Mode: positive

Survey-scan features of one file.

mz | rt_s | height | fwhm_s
548.522 | 939 | 3.4e1 | 10
522.505 | 939 | 2.9e1 | 16
595.611 | 939 | 2.1e1 | 6
559.502 | 939 | 1.1e1 | 3
244.892 | 940 | 1.6e1 | 3
633.619 | 940 | 1.4e1 | 7
589.563 | 940 | 1.3e1 | 4
117.963 | 940 | 1.3e1 | 8
429.394 | 940 | 6.1e0 | 5
145.960 | 940 | 3.1e1 | 5
496.486 | 940 | 2.3e1 | 8
574.536 | 940 | 2.1e1 | 6
614.567 | 940 | 2.0e1 | 4
102.130 | 941 | 2.8e1 | 40
602.568 | 941 | 2.7e1 | 9
565.549 | 941 | 2.6e1 | 5
453.783 | 941 | 2.3e1 | 7
125.971 | 941 | 9.1e0 | 9
586.539 | 941 | 1.9e1 | 4
577.565 | 941 | 1.7e1 | 4
598.553 | 941 | 1.1e1 | 5
590.570 | 942 | 3.6e1 | 7
634.629 | 942 | 2.7e1 | 4
563.531 | 942 | 2.4e1 | 7
593.589 | 942 | 2.3e1 | 8
605.597 | 942 | 2.3e1 | 6
182.189 | 942 | 1.4e1 | 4
156.992 | 942 | 1.2e1 | 5
656.609 | 942 | 1.2e1 | 7
580.589 | 942 | 3.6e1 | 3
650.664 | 942 | 2.7e1 | 5
165.993 | 942 | 2.4e1 | 7
286.905 | 942 | 2.1e1 | 3
525.515 | 942 | 2.0e1 | 4
656.592 | 942 | 1.5e1 | 6
618.596 | 943 | 3.4e1 | 9
470.474 | 943 | 9.1e0 | 4
495.831 | 943 | 7.1e0 | 4
588.555 | 943 | 2.9e1 | 7
115.968 | 943 | 2.9e1 | 9
